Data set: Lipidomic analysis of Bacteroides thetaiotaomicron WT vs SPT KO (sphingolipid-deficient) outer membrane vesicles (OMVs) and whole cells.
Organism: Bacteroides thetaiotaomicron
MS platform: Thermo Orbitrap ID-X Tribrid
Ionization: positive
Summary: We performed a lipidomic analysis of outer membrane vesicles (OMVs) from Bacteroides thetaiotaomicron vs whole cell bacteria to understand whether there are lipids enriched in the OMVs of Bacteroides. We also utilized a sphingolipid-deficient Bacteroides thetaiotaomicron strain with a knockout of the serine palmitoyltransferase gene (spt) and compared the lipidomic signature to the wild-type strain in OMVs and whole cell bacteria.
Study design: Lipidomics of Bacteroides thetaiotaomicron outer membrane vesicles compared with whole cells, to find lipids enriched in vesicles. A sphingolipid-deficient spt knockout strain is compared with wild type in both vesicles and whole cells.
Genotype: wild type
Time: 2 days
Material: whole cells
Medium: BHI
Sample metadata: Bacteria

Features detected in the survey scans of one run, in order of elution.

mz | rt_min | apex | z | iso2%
270.279 | 4.17 | 3.6e5 | 1 | -
546.364 | 4.17 | 2.2e5 | 1 | -
273.206 | 4.17 | 1.8e5 | 1 | -
590.390 | 4.17 | 1.7e5 | 1 | -
693.338 | 4.17 | 1.6e5 | 2 | -
498.400 | 4.17 | 1.3e5 | 1 | -
634.416 | 4.17 | 1.2e5 | 1 | -
453.369 | 4.17 | 9.8e4 | 1 | -
295.188 | 4.17 | 9.7e4 | - | -
437.207 | 4.17 | 9.1e4 | - | -
297.204 | 4.17 | 9.0e4 | - | -
814.520 | 4.17 | 6.9e4 | - | -
686.533 | 4.17 | 6.9e4 | - | -
343.188 | 4.17 | 6.5e4 | - | -
489.109 | 4.17 | 6.3e4 | - | -
678.442 | 4.17 | 6.2e4 | - | -
453.111 | 4.17 | 6.1e4 | - | -
815.523 | 4.17 | 5.8e4 | - | -
369.125 | 4.18 | 2.1e5 | 1 | -
237.149 | 4.18 | 1.1e5 | - | -
322.272 | 4.18 | 1.1e5 | - | -
670.538 | 4.18 | 9.7e4 | - | -
308.256 | 4.18 | 6.6e4 | - | -
315.193 | 4.18 | 1.5e5 | - | -
320.295 | 4.18 | 1.0e5 | 1 | -
344.316 | 4.19 | 6.5e4 | - | -
790.589 | 4.20 | 1.4e5 | 1 | 15
299.258 | 4.20 | 8.0e4 | 1 | -
300.290 | 4.20 | 1.1e5 | 1 | 23
358.332 | 4.20 | 9.4e4 | - | -
269.247 | 4.20 | 6.9e4 | 1 | -
277.214 | 4.20 | 6.6e4 | - | -
345.189 | 4.20 | 5.5e4 | - | -
484.267 | 4.22 | 1.4e5 | 1 | -
371.222 | 4.22 | 7.9e4 | 1 | -
335.279 | 4.22 | 2.8e5 | 1 | -
352.306 | 4.22 | 1.4e5 | 1 | -
291.253 | 4.22 | 1.4e5 | - | -
314.305 | 4.22 | 1.4e5 | 1 | -
329.211 | 4.22 | 1.3e5 | 1 | -
241.216 | 4.22 | 5.7e4 | - | -
484.385 | 4.23 | 1.5e5 | 1 | -
396.332 | 4.23 | 1.2e5 | 1 | -
528.411 | 4.23 | 1.1e5 | 1 | -
572.437 | 4.23 | 8.5e4 | 1 | -
379.306 | 4.23 | 6.8e4 | - | -
667.050 | 4.23 | 6.6e4 | - | -
429.369 | 4.23 | 6.6e4 | - | -
296.295 | 4.23 | 6.0e4 | - | -
285.242 | 4.24 | 3.4e5 | 1 | -
415.183 | 4.24 | 3.0e5 | 1 | -
335.165 | 4.24 | 2.9e5 | 1 | -
433.133 | 4.24 | 1.7e5 | 1 | -
440.358 | 4.24 | 1.7e5 | 1 | -
501.121 | 4.24 | 1.5e5 | 1 | -
680.333 | 4.24 | 1.4e5 | 1 | -
443.178 | 4.24 | 1.3e5 | 1 | -
315.174 | 4.24 | 1.2e5 | - | -
451.144 | 4.24 | 1.1e5 | 1 | -
448.244 | 4.24 | 1.1e5 | 1 | -
549.076 | 4.24 | 9.3e4 | 1 | -
736.357 | 4.24 | 9.2e4 | 2 | -
605.079 | 4.24 | 8.7e4 | - | -
337.156 | 4.24 | 7.7e4 | - | -
717.314 | 4.24 | 7.6e4 | 1 | -
429.289 | 4.24 | 7.2e4 | - | -
691.305 | 4.24 | 7.0e4 | 1 | -
569.108 | 4.24 | 6.6e4 | 1 | -
380.337 | 4.24 | 6.1e4 | - | -
460.294 | 4.24 | 5.8e4 | - | -
616.463 | 4.24 | 5.5e4 | - | -
585.047 | 4.24 | 5.4e4 | - | -
487.231 | 4.24 | 5.2e4 | - | -
437.128 | 4.24 | 5.2e4 | - | -
419.118 | 4.24 | 2.8e5 | 1 | -
255.279 | 4.24 | 2.4e5 | 1 | -
487.105 | 4.24 | 2.0e5 | 1 | -
383.157 | 4.24 | 1.8e5 | 1 | -
563.091 | 4.24 | 1.4e5 | 1 | -
401.167 | 4.24 | 1.2e5 | 1 | -
685.288 | 4.24 | 1.0e5 | 1 | -
330.210 | 4.24 | 1.0e5 | - | -
513.114 | 4.24 | 9.8e4 | 1 | -
669.323 | 4.24 | 9.5e4 | - | -
577.107 | 4.24 | 8.1e4 | 1 | -
492.317 | 4.24 | 7.4e4 | - | -
527.130 | 4.24 | 7.4e4 | - | -
753.276 | 4.24 | 7.3e4 | 1 | -
410.167 | 4.24 | 7.1e4 | - | -
363.311 | 4.24 | 6.9e4 | - | -
425.135 | 4.24 | 6.9e4 | - | -
433.193 | 4.24 | 6.6e4 | - | -
599.062 | 4.24 | 6.4e4 | - | -
555.092 | 4.24 | 6.4e4 | - | -
829.262 | 4.24 | 5.2e4 | - | -
497.272 | 4.25 | 1.1e5 | 1 | -
369.125 | 4.25 | 1.0e5 | 1 | -
591.064 | 4.25 | 7.5e4 | 1 | -
301.216 | 4.25 | 5.5e4 | - | -
393.309 | 4.26 | 2.9e5 | 1 | -
268.263 | 4.26 | 2.6e5 | 1 | -
576.411 | 4.26 | 2.0e5 | - | -
279.279 | 4.26 | 1.6e5 | 1 | -
620.437 | 4.26 | 1.2e5 | 1 | -
424.363 | 4.26 | 1.0e5 | - | -
427.305 | 4.26 | 5.2e4 | - | -
504.320 | 4.26 | 5.1e4 | - | -
532.384 | 4.26 | 3.6e5 | 1 | -
311.219 | 4.26 | 1.6e5 | 1 | -
309.204 | 4.27 | 2.4e5 | 1 | -
287.222 | 4.27 | 1.3e5 | - | -
353.266 | 4.27 | 7.8e4 | - | -
468.389 | 4.28 | 9.5e4 | - | -
304.248 | 4.28 | 8.7e4 | - | -
482.883 | 4.29 | 2.1e5 | - | -
302.938 | 4.29 | 1.7e5 | - | -
224.128 | 4.29 | 1.4e5 | - | -
346.908 | 4.29 | 1.3e5 | - | -
260.959 | 4.29 | 9.9e4 | - | -
392.881 | 4.29 | 7.2e4 | - | -
248.966 | 4.29 | 6.1e4 | - | -
400.879 | 4.30 | 2.6e5 | - | -
228.933 | 4.30 | 2.5e5 | - | -
338.909 | 4.30 | 2.5e5 | - | -
296.921 | 4.30 | 2.3e5 | - | -
468.867 | 4.30 | 2.1e5 | - | -
414.895 | 4.30 | 1.9e5 | - | -
400.306 | 4.30 | 1.9e5 | - | -
434.275 | 4.30 | 1.9e5 | - | -
487.185 | 4.30 | 1.7e5 | - | -
262.217 | 4.30 | 1.2e5 | - | -
779.375 | 4.30 | 1.1e5 | 2 | -
318.876 | 4.30 | 1.1e5 | - | -
378.924 | 4.30 | 1.1e5 | - | -
577.414 | 4.30 | 1.1e5 | - | -
279.232 | 4.30 | 1.1e5 | - | -
315.159 | 4.30 | 1.1e5 | - | -
420.912 | 4.30 | 1.0e5 | - | -
383.279 | 4.30 | 1.0e5 | - | -
653.406 | 4.30 | 8.8e4 | 2 | -
234.950 | 4.30 | 8.6e4 | - | -
442.868 | 4.30 | 8.2e4 | - | -
708.490 | 4.30 | 8.1e4 | - | -
450.866 | 4.30 | 7.7e4 | - | -
284.937 | 4.30 | 6.9e4 | - | -
631.393 | 4.30 | 2.2e5 | 2 | -
312.326 | 4.30 | 2.0e5 | - | -
356.280 | 4.30 | 1.9e5 | - | -
609.380 | 4.30 | 1.9e5 | 2 | -
214.918 | 4.30 | 1.6e5 | - | -
489.362 | 4.30 | 1.5e5 | - | -
288.922 | 4.30 | 1.3e5 | - | -
332.213 | 4.30 | 1.2e5 | - | -
520.333 | 4.30 | 1.1e5 | - | -
454.851 | 4.30 | 1.1e5 | - | -
664.463 | 4.30 | 1.0e5 | - | -
312.253 | 4.30 | 9.6e4 | - | -
432.896 | 4.30 | 9.5e4 | - | -
488.899 | 4.30 | 9.5e4 | - | -
555.172 | 4.30 | 9.2e4 | - | -
484.855 | 4.30 | 8.1e4 | - | -
492.855 | 4.30 | 6.9e4 | - | -
358.891 | 4.30 | 6.5e4 | - | -
518.853 | 4.30 | 6.3e4 | - | -
444.332 | 4.31 | 3.6e5 | 1 | -
399.286 | 4.31 | 2.2e5 | - | -
502.374 | 4.31 | 2.2e5 | 1 | -
310.936 | 4.31 | 1.7e5 | - | -
270.921 | 4.31 | 1.5e5 | - | -
352.319 | 4.31 | 1.5e5 | - | -
556.442 | 4.31 | 1.3e5 | - | -
328.476 | 4.31 | 1.2e5 | - | -
352.925 | 4.31 | 1.2e5 | - | -
406.896 | 4.31 | 1.2e5 | - | -
550.870 | 4.31 | 1.2e5 | - | -
343.212 | 4.31 | 9.5e4 | - | -
468.353 | 4.31 | 9.1e4 | - | -
556.405 | 4.31 | 9.1e4 | - | -
316.953 | 4.31 | 8.3e4 | - | -
496.898 | 4.31 | 8.2e4 | - | -
460.868 | 4.31 | 7.5e4 | - | -
458.348 | 4.31 | 6.4e4 | - | -
543.340 | 4.32 | 3.8e5 | 2 | -
521.327 | 4.32 | 2.6e5 | 2 | -
1024.620 | 4.32 | 2.1e5 | 1 | -
310.310 | 4.32 | 2.1e5 | - | -
546.400 | 4.32 | 1.9e5 | - | -
298.310 | 4.32 | 1.2e5 | - | -
439.278 | 4.32 | 1.1e5 | - | -
499.314 | 4.32 | 3.2e5 | 2 | -
936.568 | 4.32 | 2.4e5 | 1 | -
980.594 | 4.32 | 2.0e5 | 1 | -
477.301 | 4.32 | 1.4e5 | 2 | -
892.542 | 4.33 | 3.1e5 | 1 | 17
448.244 | 4.33 | 2.0e5 | 1 | -
408.251 | 4.33 | 1.1e5 | - | -
532.196 | 4.33 | 9.1e4 | - | -
455.288 | 4.33 | 8.8e4 | 2 | -
297.046 | 4.33 | 6.0e4 | - | -
848.516 | 4.33 | 3.0e5 | 1 | 13
